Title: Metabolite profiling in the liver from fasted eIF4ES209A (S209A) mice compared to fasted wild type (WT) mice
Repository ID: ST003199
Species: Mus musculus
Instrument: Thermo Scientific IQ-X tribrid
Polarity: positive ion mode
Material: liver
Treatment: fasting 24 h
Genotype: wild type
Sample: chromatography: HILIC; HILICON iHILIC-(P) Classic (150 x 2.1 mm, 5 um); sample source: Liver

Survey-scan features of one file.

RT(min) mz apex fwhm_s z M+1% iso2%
1.66 531.310 2.8e6 9 1 32 -
1.66 514.284 2.4e6 7 1 30 -
1.68 555.293 9.1e5 7 1 26 -
1.71 526.293 8.6e6 7 1 30 5
1.71 703.575 2.5e6 9 1 45 10
1.71 146.118 1.5e6 7 - - -
1.71 180.102 1.4e6 7 - - -
1.71 188.074 1.4e6 6 - - -
1.71 595.349 8.5e5 7 1 48 17
1.71 701.560 7.5e5 9 1 45 -
1.71 231.170 6.1e5 6 - - -
1.73 502.293 4.5e6 9 1 25 4
1.73 482.325 4.2e6 7 1 24 5
1.73 454.390 3.3e6 7 1 29 -
1.73 176.074 2.9e6 6 - - -
1.76 480.309 4.5e6 7 1 25 -
1.76 452.374 1.4e6 7 1 32 -
1.78 533.326 1.5e7 11 1 30 4
1.78 480.278 8.4e6 14 1 29 4
1.78 428.374 7.9e6 9 1 28 4
1.78 516.299 6.2e6 9 1 30 3
1.78 498.289 5.0e6 13 1 30 4
1.78 448.343 4.8e6 7 1 30 -
1.78 144.982 3.3e6 7 1 4 43
1.78 462.268 3.1e6 9 1 31 -
1.78 478.293 2.9e6 9 1 24 -
1.78 233.915 2.0e6 7 - - -
1.78 235.913 1.9e6 7 - - -
1.78 552.403 1.1e6 7 1 36 -
1.78 450.358 7.9e5 9 1 28 -
1.78 324.846 6.7e5 6 - - -
1.80 426.358 1.6e7 9 1 27 -
1.80 538.387 2.4e6 7 1 30 7
1.80 550.387 1.2e6 7 1 31 -
1.80 969.584 1.0e6 6 1 48 19
1.80 446.327 1.0e6 9 1 29 -
1.83 568.340 3.1e7 9 1 33 7
1.83 400.343 1.7e7 7 1 25 3
1.83 424.343 1.3e7 9 1 28 -
1.83 454.293 9.2e6 9 1 25 5
1.83 422.327 1.0e6 7 1 30 -
1.83 216.123 8.4e5 7 1 12 -
1.83 548.371 6.9e5 9 1 32 -
1.85 524.371 9.9e7 9 1 30 5
1.85 544.340 3.2e7 9 1 31 7
1.88 522.355 3.7e7 10 1 29 -
1.88 398.327 3.2e6 9 1 27 -
1.88 542.324 1.2e6 10 1 32 -
1.90 510.356 6.0e6 12 1 26 5
1.90 396.311 1.0e6 10 1 25 -
1.92 520.340 8.8e7 10 1 30 -
1.92 508.340 8.3e5 9 1 31 -
1.92 239.149 7.3e5 7 - - -
1.95 496.340 4.3e8 9 1 27 5
1.95 991.672 4.4e7 7 1 52 17
1.95 518.324 4.7e6 10 1 32 -
1.95 372.311 3.5e6 9 1 22 -
1.95 124.087 2.2e6 20 - - -
1.95 124.084 2.0e6 9 - - -
1.95 162.058 2.0e6 7 - - -
1.95 110.185 9.4e5 7 - - -
1.95 110.188 6.6e5 7 - - -
1.95 478.330 6.3e5 9 1 35 -
1.95 548.300 6.0e5 10 1 30 -
1.97 494.325 1.3e7 7 1 27 -
1.97 482.324 3.7e6 9 1 32 -
1.97 482.361 3.0e6 9 1 18 5
1.97 989.656 2.5e6 7 1 50 -
1.97 370.296 2.1e6 9 1 27 -
1.97 707.428 1.0e6 6 1 31 -
1.97 534.296 7.3e5 10 - - -
2.00 368.280 1.0e6 9 - - -
2.02 468.309 4.5e6 9 1 25 3
2.02 195.123 1.1e6 6 - - -
2.02 442.353 1.1e6 9 1 23 -
2.02 440.338 8.6e5 7 1 23 -
2.02 347.222 6.8e5 9 1 21 -
2.02 343.296 6.8e5 7 - - -
2.02 233.915 6.0e5 12 - - -
2.04 344.280 3.3e6 6 1 19 -
2.04 416.338 1.1e6 7 1 25 -
2.07 149.074 2.4e6 7 1 5 -
2.07 261.127 9.5e5 7 - - -
2.07 279.138 8.3e5 7 - - -
2.07 342.265 8.2e5 7 1 19 -
2.07 157.097 7.8e5 6 - - -
2.07 414.322 6.7e5 7 1 28 -
2.09 134.081 2.1e6 6 - - -
2.09 130.086 1.7e6 7 - - -
2.09 116.071 1.1e6 7 - - -
2.09 182.093 9.0e5 6 - - -
2.09 233.150 6.1e5 7 1 26 -
2.12 316.249 3.6e6 6 1 18 -
2.12 229.155 3.0e6 9 1 11 -
2.12 200.128 1.1e6 6 - - -
2.12 388.307 8.9e5 6 - - -
2.12 151.097 7.7e5 4 - - -
2.12 227.176 7.5e5 4 - - -
2.12 302.215 7.1e5 6 - - -
2.12 218.139 6.2e5 6 - - -
2.12 426.322 6.0e5 7 - - -
2.14 386.291 9.5e5 6 - - -
2.14 314.233 8.2e5 6 - - -
2.14 226.180 7.8e5 7 1 16 -
2.14 384.276 7.0e5 6 - - -
2.17 288.217 4.1e6 6 1 16 -
2.17 274.184 2.0e6 6 1 13 -
2.17 454.294 1.5e6 6 1 21 -
2.17 305.161 9.6e5 4 1 17 -
2.17 214.108 7.4e5 6 - - -
2.17 480.309 6.0e5 6 - - -
2.19 247.167 7.4e6 9 1 12 1
2.19 188.092 9.2e5 6 - - -
2.22 613.283 7.3e5 9 1 31 8
2.22 138.066 6.1e5 9 - - -
2.24 104.071 1.1e6 25 - - -
2.27 274.202 6.3e5 15 1 16 -
2.32 120.066 1.1e6 11 1 4 -
2.40 123.061 9.2e5 11 - - -
2.45 123.055 1.7e8 11 1 0 -
2.45 124.059 1.2e7 11 1 3 -
2.47 298.097 6.7e6 23 1 12 4
2.47 161.092 3.3e6 12 1 6 -
2.47 123.060 1.6e6 12 1 7 21
2.47 104.071 1.2e6 9 - - -
2.47 171.149 9.4e5 197 - - -
2.50 144.066 1.0e6 15 1 8 -
2.58 139.050 1.4e6 14 1 6 -
2.60 153.066 9.3e6 12 1 7 -
2.60 154.050 7.1e5 11 1 7 -
2.63 146.027 3.6e6 11 1 5 4
2.65 168.066 1.8e6 11 1 8 -
2.65 170.093 7.1e5 14 1 6 -
2.68 167.093 1.5e6 11 1 7 -
2.68 219.134 1.0e6 9 1 8 -
2.70 124.087 1.4e6 23 - - -
2.70 138.022 1.3e6 8 1 3 4
2.75 231.134 9.7e5 11 1 11 -
2.83 250.094 5.2e7 12 1 11 1
2.83 260.186 3.5e6 21 1 13 1
2.83 461.182 1.2e6 14 1 19 4
2.88 149.082 7.9e5 9 1 8 -
2.96 226.083 8.2e5 17 1 10 -
3.01 134.027 7.6e6 12 1 4 4
3.01 88.022 1.1e6 12 1 3 4
3.04 172.097 1.1e6 18 - - -
3.11 190.108 2.9e6 21 1 8 1
3.11 212.102 2.2e6 23 1 10 -
3.11 217.119 1.5e6 20 1 9 2
3.16 189.124 9.1e5 15 1 9 -
3.19 148.043 7.0e5 13 1 5 4
3.26 246.170 7.8e6 22 1 9 -
3.41 220.118 2.6e7 22 1 10 1
3.41 203.110 7.2e5 11 1 14 4
3.54 240.102 1.2e7 9 1 16 1
3.54 247.167 5.0e6 78 - - -
3.54 104.071 2.0e6 51 1 4 -
3.54 124.087 1.5e6 15 - - -
3.54 288.181 7.4e5 13 1 13 -
3.54 165.114 6.9e5 136 1 9 -
3.54 226.180 6.5e5 27 1 14 -
3.56 251.078 3.9e6 12 1 10 1
3.56 171.077 3.8e6 21 1 8 -
3.56 137.046 2.6e6 12 1 4 -
3.56 180.033 1.1e6 15 1 5 3
3.56 162.076 1.0e6 15 1 6 -
3.64 377.147 9.3e5 16 1 22 -
3.71 136.062 1.8e6 7 - - -
3.71 115.087 1.0e6 9 1 5 -
3.81 232.154 3.9e7 13 1 11 1
3.81 130.086 6.4e5 9 1 6 -
3.84 268.104 1.6e8 13 1 11 1
3.84 479.192 3.7e6 13 1 19 4
3.84 124.087 1.3e6 18 - - -
3.88 328.140 7.6e5 10 - - -
3.91 136.062 2.1e7 12 1 6 -
3.91 123.055 8.7e5 14 - - -
3.93 95.060 7.7e5 14 1 6 -
3.96 141.066 1.0e7 11 1 6 -
3.98 154.017 9.1e5 8 1 4 4
4.01 114.066 2.8e7 12 1 4 -
4.01 186.088 9.5e6 11 1 7 1
4.01 159.077 2.4e6 11 1 5 -
4.01 169.061 1.2e6 11 1 6 -
4.04 142.050 6.2e5 11 1 7 -
4.06 758.570 2.9e6 6 1 48 15
4.06 806.570 2.7e6 6 1 51 21
4.06 782.570 1.6e6 6 1 50 -
4.14 130.050 8.9e5 15 - - -
4.19 271.093 2.1e6 9 1 11 -
4.19 195.088 1.8e6 21 1 10 -
4.19 276.127 1.7e6 9 1 12 5
4.19 130.123 1.2e6 9 1 10 -
4.19 173.067 1.1e6 8 1 7 -
4.21 212.095 1.8e7 57 1 7 4
4.21 294.155 6.4e6 11 1 14 2
4.21 328.140 5.7e6 8 1 17 2
4.21 496.340 4.3e6 9 1 27 4
4.21 171.113 4.0e6 15 - - -
4.21 104.071 3.1e6 11 1 3 -
